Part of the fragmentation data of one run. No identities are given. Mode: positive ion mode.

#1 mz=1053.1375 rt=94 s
        Mass            I
     104.108            5
     459.247            9
     460.239            3
     496.344            7
     497.348            4
     518.321           58
     519.325            8
     519.349            2
     520.327            3
     927.514            3
     991.658            3
     992.602            2
     992.646            2
     995.684            4
    1013.652            7
    1013.681            4
    1014.650            4
    1017.659            2
    1022.136           21
    1022.653            6
    1023.133            2
    1053.140          100

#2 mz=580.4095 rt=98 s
        Mass            I
     184.072           14
     504.346            5
     522.356          100
     580.405           17

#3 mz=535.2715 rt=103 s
        Mass            I
      59.062           11
      86.093            1
     104.105            1
     183.036            1
     184.071            1
     253.143            1
     255.159            1
     283.182            1
     327.292            1
     339.266            1
     363.175            1
     394.289            1
     404.374            1
     414.964            1
     464.357            1
     475.293            1
     476.239            1
     476.273            1
     477.221            1
     482.362            2
     500.382            2
     500.401            1
     504.338            1
     517.381            2
     517.413            1
     518.376            3
     518.419            3
     535.271          100

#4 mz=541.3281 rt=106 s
        Mass            I
     104.106            8
     184.077            2
     207.169            2
     219.173            4
     240.107            1
     260.927            1
     281.246            3
     301.125            2
     321.207            4
     339.288            3
     445.217            3
     457.203            4
     470.413            2
     482.336            4
     483.364            7
     504.273            2
     504.345           12
     505.429            4
     506.370            2
     506.421            3
     506.437            4
     511.800            8
     522.349            2
     523.365            1
     523.430            5
     523.452            2
     539.608            2
     541.328          100

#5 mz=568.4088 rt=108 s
        Mass            I
     184.072           18
     492.349            5
     510.356          100
     568.409           18

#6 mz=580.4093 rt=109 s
        Mass            I
     184.073           10
     504.344            7
     522.357          100
     580.412           15

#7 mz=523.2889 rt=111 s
        Mass            I
      59.062            4
      86.097            3
     104.107           20
     105.110            6
     124.999            5
     184.073          100
     185.076           28
     340.294            5
     505.349           65
     521.696            4

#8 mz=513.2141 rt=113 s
        Mass            I
     184.071            3
     457.152          100
     460.385            3
     478.401            7
     495.352            4
     496.407            9
     513.214           40

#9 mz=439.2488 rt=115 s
        Mass            I
     135.079            3
     267.286            4
     319.195          100
     320.194            4
     379.216           18
     439.247           38

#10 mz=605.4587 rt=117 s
        Mass            I
     325.210          100
     326.209            6

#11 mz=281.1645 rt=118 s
        Mass            I
     121.031            5
     122.030            4
     123.032            4
     149.021           59
     150.025           86
     151.028          100
     205.084            9
     206.091            7
     207.089           18

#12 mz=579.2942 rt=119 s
        Mass            I
      59.061            4
     301.141          100
     579.298           58

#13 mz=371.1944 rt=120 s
        Mass            I
      59.062           77
      69.070            4
      88.111            3
     101.065            3
     111.048            7
     129.051            9
     131.085            5
     151.081            6
     175.007            6
     311.162            6
     312.117            4
     330.254           19
     336.303           15
     353.296            4
     353.316           13
     354.322           27
     354.344            7
     371.194          100

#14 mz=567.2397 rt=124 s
        Mass            I
      59.062           11
     319.191            1
     447.267            1
     507.202            1
     507.270            2
     507.333            1
     508.385            1
     509.384            5
     514.426            1
     523.202            1
     526.244            1
     526.262            1
     531.449            1
     532.438            2
     532.450            1
     549.452            4
     550.440            1
     567.240          100

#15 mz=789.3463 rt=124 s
        Mass            I
     301.141           68
     455.139           19
     511.199           72
     546.362            2
     789.356          100

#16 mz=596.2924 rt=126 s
        Mass            I
      88.113           20
     184.069            3
     280.240            6
     281.240            2
     301.271            3
     317.122            2
     317.200            2
     391.353            2
     406.373            7
     433.256            3
     435.367            3
     436.341            2
     509.373            3
     525.444            6
     536.278            4
     537.284            3
     542.455            3
     543.473            4
     560.436            3
     560.452            3
     560.478           13
     560.499            4
     561.471            3
     561.491            9
     561.522            3
     578.494           44
     579.483           11
     596.290          100

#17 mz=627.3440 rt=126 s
        Mass            I
      97.077           30
     139.125            3
     157.104            1
     293.205            2
     295.219            1
     296.224            2
     301.140            1
     507.360            1
     559.365            1
     567.342            1
     567.392            3
     574.456            6
     583.211            1
     592.479            1
     609.240            1
     610.256            2
     610.471            3
     627.343          100

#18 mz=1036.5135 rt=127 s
        Mass            I
     119.084            4
     397.198            6
     411.180            3
     531.274          100
     548.300           44
    1036.516           37

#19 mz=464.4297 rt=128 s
        Mass            I
      74.096            4
      81.073            5
      88.112           41
     109.101            5
     142.028            3
     167.115            4
     171.137           65
     187.148            5
     205.156           10
     223.169           21
     292.302          100
     305.285            4
     310.309           65
     385.357            3
     390.265            4
     390.286           16
     393.330            3
     401.340           25
     411.320           25
     429.319           13
     429.336           23
     429.357            3
     446.307           86
     446.338            8
     447.349           66
     447.387            4
     462.877            5
     464.430           82

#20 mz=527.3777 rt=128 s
        Mass            I
     133.088            3
     184.072           17
     185.076            8
     186.079           13
     187.080            3
     223.051            4
     224.055            5
     327.200            7
     328.200            4
     336.183            4
     398.058            5
     453.132            5
     454.128           17
     457.153            3
     471.129            3
     510.189          100
     510.406            8
     527.382           76

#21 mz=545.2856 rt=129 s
        Mass            I
      59.062            8
     267.123            4
     398.294           10
     485.277            4
     485.302            4
     487.236            3
     487.255            2
     492.436            4
     510.432           10
     527.370            5
     527.415            4
     528.343            3
     545.287          100

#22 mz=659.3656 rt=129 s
        Mass            I
      87.057           11
     128.122            2
     129.101           42
     129.140            4
     171.112            1
     171.144            3
     469.353            2
     547.349            2
     553.239            2
     599.268            2
     599.308            5
     599.372            3
     624.451            2
     659.373          100

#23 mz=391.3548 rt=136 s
        Mass            I
      59.062           13
      71.086            4
     149.022          100
     167.032           10
     279.159            8
     391.354           42

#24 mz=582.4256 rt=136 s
        Mass            I
     184.073           11
     506.363            8
     524.372          100
     582.427           14

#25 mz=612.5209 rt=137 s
        Mass            I
     279.233           12
     296.195            3
     297.243            4
     315.255            3
     375.362            4
     391.358           14
     405.375            9
     421.373            4
     435.347           17
     449.264            5
     524.373            4
     525.375           12
     541.467            5
     552.363            3
     552.432            4
     559.475           53
     577.487          100
     595.495           71
     612.521           25

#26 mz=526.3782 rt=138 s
        Mass            I
      86.096            1
     104.108            4
     105.110            2
     125.000            1
     184.073           17
     185.076            8
     186.078            5
     343.313            1
     449.296            1
     506.362            1
     508.369           14
     524.709            1
     526.379          100

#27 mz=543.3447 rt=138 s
        Mass            I
     104.107            9
     162.946            1
     184.069            1
     240.098            1
     286.938            1
     316.957            1
     323.218            1
     341.304            4
     343.662            1
     346.958            1
     364.203            1
     373.196            1
     447.213            2
     447.282            1
     459.219            4
     484.257            1
     503.246            1
     504.815            1
     506.288            4
     506.361           12
     507.366            1
     508.439            1
     513.810            6
     514.301            1
     514.317            1
     526.445            1
     541.619            1
     543.346          100

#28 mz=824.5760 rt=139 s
        Mass            I
     465.239           14
     487.283           15
     546.355           77
     568.335            8
     824.578          100

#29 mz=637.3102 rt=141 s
        Mass            I
     104.107           25
     184.073            6
     251.958            3
     297.020            3
     321.212            4
     338.197            6
     414.174            3
     444.190           10
     462.193           15
     474.188            4
     506.363           37
     518.213            5
     518.232            9
     521.269           62
     524.363           10
     525.383            5
     546.356            4
     550.390            8
     555.260            7
     577.296          100
     577.449            4
     602.475            5
     602.501            6
     619.330            4

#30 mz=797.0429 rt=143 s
        Mass            I
     104.108            3
     184.072            6
     487.279           19
     506.365            5
     524.373           65
     525.376            9
     546.354          100
     547.360           14
     797.042           21

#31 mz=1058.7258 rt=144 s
        Mass            I
     184.074            1
     487.277            2
     506.364            1
     524.370           12
     525.377            3
     538.386            1
     546.356           17
     547.372            1
     562.329            2
     627.478            1
     997.586            2
    1047.746           35
    1048.747            9
    1058.725          100

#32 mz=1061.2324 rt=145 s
        Mass            I
     104.106            9
     384.655            4
     467.198            3
     471.312            4
     487.273            9
     487.296            6
     506.369            5
     524.359            4
     524.381           14
     530.381           17
     530.413            3
     531.368            6
     531.383           16
     546.356          100
     547.362           32
     548.332            5
     548.361            5
     562.331            5
     617.480            5
     676.199            5
     920.053            8
    1000.551            5
    1001.538           21
    1026.631            5
    1053.731           33
    1053.768           21
    1053.797           13
    1061.230           80

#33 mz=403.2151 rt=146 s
        Mass            I
      59.061            1
     163.146            1
     228.203            1
     244.184            1
     314.303            1
     321.212           28
     329.160            1
     343.199            3
     343.218            1
     345.207            2
     354.267            1
     361.215            2
     362.238            3
     368.300            2
     368.328            1
     386.329            2
     403.214          100

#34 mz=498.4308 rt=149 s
        Mass            I
      89.059            4
      90.063            1
     133.084            4
     134.085            1
     134.093            1
     177.111            3
     178.116            2
     195.116            1
     241.149            1
     283.177            9
     284.177           20
     285.183           19
     321.199            1
     337.255            1
     344.950            2
     372.966            2
     438.290            2
     438.298            2
     444.402            3
     445.377            1
     463.337            2
     463.378            2
     463.424            1
     480.407            1
     481.254            1
     481.292            1
     481.399           16
     498.428          100

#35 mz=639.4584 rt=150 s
        Mass            I
     337.024            4
     338.027            4
     359.218            3
     394.090            4
     395.090            4
     471.128            4
     526.182           11
     527.187           21
     582.248           20
     583.251          100
     622.316           16
     639.459           84

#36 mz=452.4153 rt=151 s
        Mass            I
      89.060           14
     133.085           22
     177.111            7
     195.123            4
     239.149          100
     435.370           48

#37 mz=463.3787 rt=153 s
        Mass            I
      59.064            2
     165.095            5
     403.213           63
     427.351           11
     427.368            8
     428.307            5
     428.324            3
     445.316            3
     445.340            3
     445.367            7
     463.375          100

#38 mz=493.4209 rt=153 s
        Mass            I
      59.062           74
     123.042            8
     251.037            8
     251.196           17
     255.125           23
     335.181           19
     353.252           13
     363.170           40
     364.176           27
     370.011           20
     377.264           27
     420.232           51
     433.149           44
     433.171           15
     457.350           45
     458.382           30
     461.342           15
     475.391          100
     475.431           23
     476.281           58
     476.308           85
     476.318           19
     476.381           85
     476.402           46

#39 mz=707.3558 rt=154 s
        Mass            I
      69.045            2
      71.062           15
      71.088            1
     158.116            1
     184.075            1
     321.210            1
     327.221            5
     587.463            1
     647.281            3
     654.335            1
     656.800            1
     671.388            3
     707.362          100

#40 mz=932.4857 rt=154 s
        Mass            I
     581.244           11
     637.308          100
     654.336           46
     932.492           10

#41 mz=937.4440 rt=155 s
        Mass            I
     301.142           36
     583.389            3
     637.309            7
     638.311            4
     659.290          100
     937.444           91

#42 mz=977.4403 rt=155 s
        Mass            I
     659.289          100
     660.297           18
     977.437           66

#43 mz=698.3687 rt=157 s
        Mass            I
     526.183            4
     581.242            6
     582.247           22
     637.306           11
     638.310          100
     698.367           14

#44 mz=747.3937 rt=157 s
        Mass            I
     111.090          100
     656.775            4
     656.806           18
     659.282           53
     659.318            7
     687.339            7
     736.291           11
     747.392           43

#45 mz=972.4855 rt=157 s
        Mass            I
     525.182            3
     581.243           20
     582.248            4
     637.306          100
     638.312           26
     654.334           38
     655.336            8
     972.485           21

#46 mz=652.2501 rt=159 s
        Mass            I
     184.072            6
     579.244            6
     635.292          100
     637.309            6

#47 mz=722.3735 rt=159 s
        Mass            I
      85.082            3
      86.071           18
      88.113            1
     177.112            1
     179.105            4
     184.071            4
     219.167            5
     219.178            1
     220.178            9
     291.231            2
     581.240            1
     602.447            3
     607.565            3
     637.309            2
     637.330            3
     638.280            4
     659.269            5
     659.294            3
     660.306            5
     661.282            5
     662.204            6
     662.285            8
     662.320            8
     662.440            1
     662.475            3
     705.480            3
     705.503            3
     722.378          100

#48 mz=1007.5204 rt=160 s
        Mass            I
     369.297           22
     370.303           19
     371.305            9
     525.189            5
     581.244           16
     637.303          100
     638.307           13
     638.332            5
     654.333           22
     655.342            4
     659.281            9
     660.303            5
     724.415           63
     725.394            4
     725.432            7
     947.516           16
    1007.514           17

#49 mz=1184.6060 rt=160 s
        Mass            I
     397.200            5
     531.276          100
     548.303            9
     637.306           13
     654.334            5
    1184.606           51

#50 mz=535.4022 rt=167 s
        Mass            I
      57.072            1
      89.059            4
     119.082            1
     120.089            1
     133.086            7
     177.109            3
     195.134            1
     199.124            2
     221.137            3
     256.960            1
     313.306            2
     319.198            1
     363.141            1
     363.175            2
     406.247            3
     406.271            1
     419.233            3
     440.128            1
     475.300            5
     499.412            2
     499.427            1
     499.454            1
     517.468            1
     518.383            1
     518.440            2
     526.887           20
     527.394            7
     535.398          100

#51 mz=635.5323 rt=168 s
        Mass            I
      59.062           10
     337.207            7
     353.199            3
     355.215           53
     532.272            7
     553.253           23
     575.290            3
     575.348            3
     599.504            4
     603.474            3
     617.442            4
     618.454            3
     633.437            3
     635.531          100

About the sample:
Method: QTOF positive mode
Run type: pooled QC
Data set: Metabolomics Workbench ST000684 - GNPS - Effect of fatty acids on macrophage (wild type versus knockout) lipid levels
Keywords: Metabolomics Workbench, ST000684, MS analysis
